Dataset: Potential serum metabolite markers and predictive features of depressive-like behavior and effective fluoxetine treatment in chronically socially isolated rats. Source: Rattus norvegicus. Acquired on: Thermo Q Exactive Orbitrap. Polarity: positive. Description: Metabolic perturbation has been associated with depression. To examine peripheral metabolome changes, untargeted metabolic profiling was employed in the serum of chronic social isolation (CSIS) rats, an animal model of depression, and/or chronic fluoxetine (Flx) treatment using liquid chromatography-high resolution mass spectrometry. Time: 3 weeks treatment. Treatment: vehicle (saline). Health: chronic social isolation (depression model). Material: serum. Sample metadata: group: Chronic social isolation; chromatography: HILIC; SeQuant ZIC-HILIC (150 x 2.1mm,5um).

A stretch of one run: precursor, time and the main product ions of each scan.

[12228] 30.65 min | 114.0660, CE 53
114.066 100
88.804 55
105.204 55
68.050 54
52.667 48

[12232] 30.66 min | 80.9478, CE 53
54.034 100
53.998 15
63.560 5
66.111 3

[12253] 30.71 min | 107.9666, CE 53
55.360 100
96.547 95
103.831 93
51.509 93
53.227 90
52.496 86

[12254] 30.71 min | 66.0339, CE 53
66.034 100
56.075 10

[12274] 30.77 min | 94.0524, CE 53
54.034 100
82.449 69
66.349 57
54.504 52

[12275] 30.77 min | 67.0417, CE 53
65.339 100
53.453 84

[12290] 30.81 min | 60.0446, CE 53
60.045 100
54.371 1

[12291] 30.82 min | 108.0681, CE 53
56.248 100
80.558 93

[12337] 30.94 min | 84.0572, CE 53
56.050 100
70.443 34
75.149 33
67.084 30
50.798 29

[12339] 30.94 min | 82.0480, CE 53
55.628 100

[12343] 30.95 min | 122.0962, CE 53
122.097 100
75.076 62
61.338 28
104.064 25

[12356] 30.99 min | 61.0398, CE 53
61.040 100
56.621 2
54.214 1

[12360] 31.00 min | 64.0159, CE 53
64.018 100
51.157 76
56.310 76
53.403 71

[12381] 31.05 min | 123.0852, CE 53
123.086 100
80.050 15
95.069 12
96.075 7
78.034 6
82.904 5
60.990 5

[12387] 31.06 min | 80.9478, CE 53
54.034 100
53.998 14

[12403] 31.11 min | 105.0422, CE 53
50.880 100

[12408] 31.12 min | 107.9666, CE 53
86.892 100
78.909 98
51.238 97
63.900 85

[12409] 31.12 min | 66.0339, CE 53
66.034 100
51.356 9
55.200 8

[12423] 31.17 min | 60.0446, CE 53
60.045 100
60.081 30

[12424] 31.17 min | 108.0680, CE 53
60.971 100
85.393 100
78.529 99
79.557 97
58.338 96
54.589 95
69.034 94
54.119 86

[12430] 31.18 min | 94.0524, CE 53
51.608 100

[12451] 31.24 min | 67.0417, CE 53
66.034 100
67.029 55

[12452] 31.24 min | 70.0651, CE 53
70.065 100
66.351 6

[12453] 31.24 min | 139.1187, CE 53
88.306 100
87.917 90

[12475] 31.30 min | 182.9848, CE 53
64.298 100
147.082 92
83.574 91
110.301 84
52.632 77
95.723 77
53.119 77
55.687 76
56.905 71
50.827 68

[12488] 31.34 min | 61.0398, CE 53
61.040 100
54.824 2
51.895 2
50.988 1

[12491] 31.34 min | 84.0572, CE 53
56.050 100
82.375 34
74.809 29

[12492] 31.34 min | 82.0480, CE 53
55.038 100

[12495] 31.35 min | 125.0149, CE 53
91.952 100
57.988 56
110.050 55
53.068 49

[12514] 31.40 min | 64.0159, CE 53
55.657 100
53.949 97

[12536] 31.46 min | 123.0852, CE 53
123.086 100
95.069 11
96.075 8
80.050 7

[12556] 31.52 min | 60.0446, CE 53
60.045 100
52.717 1

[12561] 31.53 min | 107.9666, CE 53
62.310 100

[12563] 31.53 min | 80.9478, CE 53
54.034 100
53.998 15
51.050 3

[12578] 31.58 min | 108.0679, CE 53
57.953 100
75.317 95
64.875 93
103.752 93
58.614 90
75.122 85

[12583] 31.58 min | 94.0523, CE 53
91.948 100
63.194 89
70.737 88
53.573 87
54.034 79

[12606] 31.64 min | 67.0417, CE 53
52.757 100
64.150 97
56.546 96

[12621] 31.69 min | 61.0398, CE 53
61.040 100

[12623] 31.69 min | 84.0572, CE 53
56.050 100
74.097 35

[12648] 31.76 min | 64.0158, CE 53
52.904 100

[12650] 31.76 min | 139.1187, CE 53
61.584 100
89.697 89
130.677 88
51.719 71

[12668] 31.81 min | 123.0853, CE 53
123.086 100
96.075 13
66.708 9
99.181 8
101.149 7
54.684 6
52.798 6

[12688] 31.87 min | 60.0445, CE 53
60.045 100
56.633 1
53.538 1

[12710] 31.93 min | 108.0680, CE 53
93.798 100
84.186 90
57.755 88
81.269 85
50.559 75

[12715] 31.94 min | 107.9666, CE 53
53.100 100

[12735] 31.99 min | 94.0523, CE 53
91.951 100
76.954 52
91.900 48
66.915 40

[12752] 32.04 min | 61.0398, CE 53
61.040 100

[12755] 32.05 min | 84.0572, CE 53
56.050 100
62.900 34

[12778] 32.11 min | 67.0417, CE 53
61.192 100
51.732 86

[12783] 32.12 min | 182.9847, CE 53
103.011 100
122.544 98
76.322 93
58.109 93
69.895 92
93.385 90
62.685 84
62.203 84
62.787 83

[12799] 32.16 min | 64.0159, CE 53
57.398 100
64.019 98
60.144 82

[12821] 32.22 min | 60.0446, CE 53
60.045 100
55.127 1
54.617 1
53.729 1

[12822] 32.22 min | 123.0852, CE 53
123.086 100
95.068 25
80.050 16
96.075 14
68.058 10
97.973 10
78.045 8
64.987 7

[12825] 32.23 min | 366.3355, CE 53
67.055 100
81.070 74
366.336 50
135.126 46
338.371 46
97.007 41
64.901 40

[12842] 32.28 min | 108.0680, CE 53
77.872 100
78.999 94
54.750 93
61.820 92
59.097 90

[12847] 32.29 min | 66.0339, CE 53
66.034 100
62.024 8

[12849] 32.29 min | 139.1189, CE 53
66.642 100
57.759 98

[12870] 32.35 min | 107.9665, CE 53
85.745 100
82.809 90
68.060 88

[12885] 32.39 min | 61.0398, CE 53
61.040 100
61.085 2

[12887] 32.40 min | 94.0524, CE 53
54.034 100
84.020 78
83.901 73

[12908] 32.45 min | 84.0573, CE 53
56.050 100
81.807 37
52.717 32
55.246 32

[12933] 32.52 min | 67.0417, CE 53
52.447 100
55.722 90

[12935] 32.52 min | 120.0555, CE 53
74.725 100
85.270 87
73.993 81
77.276 77
60.467 76
